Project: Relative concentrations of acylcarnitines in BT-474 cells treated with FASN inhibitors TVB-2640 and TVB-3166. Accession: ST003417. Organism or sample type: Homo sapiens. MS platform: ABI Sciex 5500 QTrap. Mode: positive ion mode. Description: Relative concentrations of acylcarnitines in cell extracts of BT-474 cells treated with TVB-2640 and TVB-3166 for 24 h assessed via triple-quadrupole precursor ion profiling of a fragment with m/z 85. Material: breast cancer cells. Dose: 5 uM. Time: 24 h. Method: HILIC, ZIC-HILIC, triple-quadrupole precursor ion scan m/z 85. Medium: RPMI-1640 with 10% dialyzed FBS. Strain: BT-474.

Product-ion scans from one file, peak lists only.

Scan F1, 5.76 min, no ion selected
186.30 | 23
187.30 | 15
188.20 | 15
188.50 | 23
193.00 | 15
201.84 | 31
202.09 | 69
202.43 | 100
230.34 | 23
234.06 | 38
284.01 | 38
285.80 | 23
386.70 | 31
401.50 | 23

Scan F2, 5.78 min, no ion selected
185.00 | 18
197.40 | 18
199.80 | 18
202.10 | 100
202.33 | 71
202.47 | 65
207.90 | 18
212.97 | 24
220.50 | 24
230.17 | 29
283.77 | 41
284.00 | 24
284.30 | 35
361.30 | 24

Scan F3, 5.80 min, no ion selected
202.00 | 100
202.25 | 100
202.60 | 43
206.34 | 43
212.80 | 43
220.13 | 57
228.20 | 57
230.33 | 57
252.00 | 43
273.30 | 43
275.90 | 43
284.00 | 57
309.30 | 43
334.00 | 43

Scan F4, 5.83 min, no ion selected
188.30 | 33
201.80 | 100
202.22 | 100
202.41 | 100
203.40 | 67
221.30 | 50
229.25 | 50
234.30 | 50
241.20 | 100
273.10 | 67
284.14 | 50
284.26 | 50
285.80 | 50
370.50 | 50

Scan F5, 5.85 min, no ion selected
188.50 | 38
200.30 | 38
202.20 | 100
202.53 | 75
212.80 | 38
226.70 | 38
234.10 | 75
252.33 | 62
283.80 | 50
299.40 | 38
309.13 | 88
319.20 | 38
344.20 | 38
412.50 | 50

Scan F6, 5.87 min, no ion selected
188.90 | 43
197.70 | 43
199.90 | 43
202.19 | 100
202.60 | 57
203.60 | 43
251.90 | 57
252.30 | 57
284.00 | 57
309.07 | 57
309.33 | 57
309.47 | 57
360.00 | 57
392.30 | 57

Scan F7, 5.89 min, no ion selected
189.50 | 25
197.40 | 33
198.30 | 42
201.95 | 33
202.03 | 42
202.40 | 33
230.60 | 33
234.30 | 58
251.93 | 67
252.24 | 100
307.10 | 33
308.93 | 33
309.07 | 42
331.70 | 33

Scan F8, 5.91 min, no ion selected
202.20 | 27
206.00 | 27
206.20 | 27
207.00 | 27
210.70 | 27
220.20 | 27
237.90 | 36
251.84 | 100
252.20 | 100
253.00 | 36
273.06 | 36
306.90 | 36
309.00 | 55
309.23 | 45

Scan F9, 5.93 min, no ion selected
192.00 | 23
197.98 | 38
198.16 | 23
202.10 | 38
202.34 | 62
250.90 | 46
251.38 | 31
251.74 | 54
252.04 | 100
252.36 | 46
253.30 | 31
306.25 | 31
308.85 | 46
309.24 | 69

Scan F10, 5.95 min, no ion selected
198.10 | 25
198.40 | 30
201.90 | 25
202.10 | 25
212.00 | 25
251.30 | 50
251.76 | 25
252.11 | 75
252.31 | 65
307.90 | 25
309.06 | 55
309.27 | 100
322.90 | 30
324.30 | 35

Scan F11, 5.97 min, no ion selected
197.95 | 24
198.12 | 27
198.37 | 24
234.17 | 14
251.70 | 11
251.98 | 32
252.26 | 24
253.27 | 11
261.00 | 11
306.43 | 14
308.75 | 32
308.89 | 54
309.13 | 100
309.36 | 49

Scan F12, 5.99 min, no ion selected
197.90 | 34
198.14 | 29
198.29 | 22
202.00 | 15
234.30 | 15
251.89 | 20
252.12 | 29
305.99 | 15
306.23 | 17
308.70 | 27
309.01 | 85
309.23 | 100
310.14 | 17
322.93 | 22
